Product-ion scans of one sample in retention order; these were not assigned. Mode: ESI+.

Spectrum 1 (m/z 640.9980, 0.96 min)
161.015(68.6)
183.013(100.0)
302.930(71.4)
326.087(62.8)
327.248(77.1)
331.204(65.7)
372.918(80.0)
376.928(94.3)
487.986(71.4)
493.437(62.8)
552.852(71.4)
555.725(65.7)
577.480(91.4)
637.330(74.3)

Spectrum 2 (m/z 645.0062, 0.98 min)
86.119(24.6)
168.972(21.0)
241.950(28.1)
337.106(40.3)
400.853(24.6)
409.053(28.9)
431.035(25.4)
456.736(21.0)
459.000(21.0)
470.254(20.2)
483.032(23.7)
520.430(28.1)
544.498(28.1)
645.011(100.0)

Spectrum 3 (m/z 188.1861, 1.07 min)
84.957(27.9)
85.065(26.9)
86.095(50.9)
89.017(27.9)
116.004(26.9)
116.047(25.0)
128.944(30.8)
134.993(30.8)
135.948(29.8)
146.967(35.6)
162.007(26.0)
170.152(100.0)
177.019(26.0)
181.951(36.5)

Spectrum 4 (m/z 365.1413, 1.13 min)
128.069(6.8)
149.053(5.5)
186.928(6.8)
239.033(9.6)
243.101(6.0)
251.072(8.5)
284.895(5.5)
313.094(7.4)
318.162(9.0)
337.211(9.3)
339.228(7.6)
345.172(8.2)
355.011(6.6)
365.137(100.0)

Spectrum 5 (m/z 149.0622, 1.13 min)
105.032(46.8)
108.087(6.4)
132.003(4.2)
149.060(100.0)

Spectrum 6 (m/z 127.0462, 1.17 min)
84.960(100.0)
85.047(23.1)
86.967(18.7)
90.904(17.9)
99.081(26.1)
102.972(22.4)
108.046(20.1)
109.026(16.4)
116.001(20.1)

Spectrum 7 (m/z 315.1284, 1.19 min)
105.033(12.4)
149.060(100.0)
150.062(11.8)
210.955(2.2)

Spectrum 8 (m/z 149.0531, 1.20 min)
84.046(23.4)
85.054(16.2)
95.051(12.6)
105.035(100.0)
106.034(10.8)
115.049(14.0)
126.973(11.7)
130.085(7.7)
131.057(11.3)
132.007(11.7)

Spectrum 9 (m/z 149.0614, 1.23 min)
105.033(19.6)
106.049(3.0)
111.022(3.2)
126.013(2.4)
130.085(2.8)
132.003(2.7)
132.028(2.6)
138.020(3.7)
149.061(100.0)

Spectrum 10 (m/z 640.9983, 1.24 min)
276.905(76.5)
291.020(82.4)
313.167(73.5)
337.077(79.4)
360.986(73.5)
428.907(76.5)
453.424(100.0)
479.507(73.5)
529.180(76.5)
542.997(94.1)
551.309(64.7)
581.995(76.5)
602.032(97.1)
637.969(70.6)

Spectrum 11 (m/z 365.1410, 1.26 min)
133.106(28.2)
142.088(29.6)
208.992(29.6)
215.022(28.2)
244.048(33.8)
271.897(33.8)
299.046(33.8)
304.007(33.8)
305.888(67.6)
310.147(39.4)
337.174(31.0)
337.207(100.0)
339.223(47.9)
363.210(42.3)

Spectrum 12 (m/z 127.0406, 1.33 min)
84.082(3.9)
84.958(21.4)
102.971(3.7)
104.016(8.1)
108.043(4.7)
108.989(5.9)
109.027(5.1)
115.024(6.3)
127.039(100.0)

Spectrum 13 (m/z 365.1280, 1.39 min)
85.100(93.9)
127.149(97.0)
179.136(84.8)
243.995(63.6)
263.088(66.6)
283.123(63.6)
286.858(75.7)
300.096(54.5)
303.230(97.0)
319.141(84.8)
323.004(54.5)
333.156(60.6)
335.090(57.5)
337.211(100.0)

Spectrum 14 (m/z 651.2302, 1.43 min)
190.985(2.6)
336.997(2.9)
337.104(100.0)
338.111(30.9)
338.151(2.7)
339.108(12.2)
341.760(2.6)
358.932(2.1)
494.488(3.2)
502.590(2.9)

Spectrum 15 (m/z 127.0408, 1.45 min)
84.961(22.8)
102.968(5.7)
116.939(4.9)
127.038(100.0)

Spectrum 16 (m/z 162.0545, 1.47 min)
80.943(7.4)
101.964(6.1)
105.033(6.8)
113.055(7.8)
116.048(8.7)
119.011(11.0)
126.036(8.4)
132.979(6.5)
134.054(5.8)
138.034(8.1)
139.982(5.5)
151.033(9.7)
162.053(100.0)

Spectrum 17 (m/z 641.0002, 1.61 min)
105.030(55.1)
140.071(65.3)
143.046(65.3)
194.198(55.1)
345.929(57.1)
387.984(57.1)
388.950(71.4)
437.049(79.6)
438.444(57.1)
475.080(100.0)
481.063(67.3)
483.514(73.5)
553.929(65.3)
555.003(55.1)

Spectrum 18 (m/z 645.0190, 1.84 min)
149.065(76.7)
164.980(60.5)
267.049(58.1)
283.094(81.4)
315.122(100.0)
337.081(60.5)
342.799(67.4)
355.872(60.5)
387.024(62.8)
480.453(65.1)
501.427(74.4)
520.624(79.1)
521.826(62.8)
622.543(65.1)

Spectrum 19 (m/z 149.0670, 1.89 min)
85.029(11.3)
95.052(13.1)
97.027(10.2)
105.032(100.0)
122.019(7.1)
127.037(8.5)
140.052(9.5)

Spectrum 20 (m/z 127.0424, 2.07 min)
84.958(26.4)
85.038(4.9)
87.946(4.0)
99.042(3.2)
108.029(5.6)
109.097(7.2)
110.053(4.5)
120.981(11.5)
127.040(100.0)

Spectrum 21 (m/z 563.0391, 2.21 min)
270.041(7.6)
293.016(100.0)
294.021(24.3)
295.112(7.3)
296.158(7.9)
311.026(8.9)
326.991(14.7)
361.925(9.4)
363.009(11.3)
364.027(8.4)
472.956(7.6)
483.974(8.1)
489.137(9.4)
546.151(10.2)

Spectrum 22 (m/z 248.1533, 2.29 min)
84.079(7.7)
112.114(8.4)
119.051(11.0)
120.056(12.4)
155.118(26.7)
156.117(6.3)
179.085(9.4)
210.063(8.6)
225.091(100.0)
226.093(13.6)
229.200(28.0)
230.202(9.1)
240.138(10.8)
248.156(23.9)

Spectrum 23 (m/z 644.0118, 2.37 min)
149.063(6.6)
163.955(9.2)
223.020(8.7)
224.137(12.5)
225.046(7.9)
245.056(9.4)
278.986(8.4)
362.116(7.7)
420.001(7.4)
485.107(6.9)
552.260(7.7)
598.815(10.2)
602.018(7.9)
644.013(100.0)

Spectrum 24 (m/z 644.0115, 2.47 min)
125.034(7.5)
145.064(6.1)
149.062(6.8)
249.145(7.7)
275.001(6.3)
359.076(6.6)
368.850(6.6)
413.947(6.3)
443.084(6.1)
449.187(6.6)
463.059(8.2)
469.567(7.0)
602.024(7.7)
644.013(100.0)

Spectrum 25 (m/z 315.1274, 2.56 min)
84.039(2.1)
105.033(11.0)
106.040(2.5)
149.060(100.0)
150.062(10.9)
151.069(2.8)
167.023(2.0)

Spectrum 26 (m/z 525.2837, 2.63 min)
136.007(7.6)
159.116(7.2)
186.079(8.2)
219.017(7.6)
232.119(8.2)
237.064(9.4)
279.118(9.4)
306.088(13.2)
336.994(14.8)
410.338(8.5)
411.109(9.1)
430.957(7.6)
441.739(8.8)
525.291(100.0)

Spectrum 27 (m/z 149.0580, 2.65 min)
91.051(3.9)
103.064(6.2)
104.011(5.3)
105.033(10.0)
122.023(5.3)
125.049(2.6)
131.999(3.0)
132.100(2.6)
149.060(100.0)

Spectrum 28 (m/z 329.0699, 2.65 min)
105.033(7.1)
147.090(6.8)
149.059(100.0)
152.027(6.8)
169.084(5.6)
174.989(6.4)
197.077(5.9)
245.036(5.6)
299.123(5.6)
303.174(6.8)
310.060(13.9)
311.067(6.1)
316.690(9.2)
329.070(15.5)

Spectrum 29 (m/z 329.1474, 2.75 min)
105.038(8.4)
122.017(8.7)
143.001(8.1)
149.061(100.0)
177.003(8.4)
190.962(7.9)
193.010(7.3)
208.070(8.9)
209.054(8.4)
257.150(8.7)
272.129(8.7)
308.882(9.2)
327.068(8.4)
329.146(32.5)

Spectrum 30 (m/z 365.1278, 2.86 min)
131.002(70.0)
175.024(48.0)
253.036(50.0)
258.116(50.0)
260.107(54.0)
263.081(54.0)
275.969(52.0)
297.095(50.0)
305.138(100.0)
309.084(66.0)
318.116(64.0)
318.902(52.0)
357.231(56.0)
363.228(58.0)

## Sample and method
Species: Homo sapiens
MS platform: impact
Study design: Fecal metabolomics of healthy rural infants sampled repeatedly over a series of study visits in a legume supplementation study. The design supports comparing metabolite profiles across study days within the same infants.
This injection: method: C18 reverse phase, ESI positive, Maxis Impact HD; time: day 6; extract: ethanol-water (9:1); clinical group: healthy; material: feces
Title: Malawi Legume Study
Tags: Stool, metabolomics
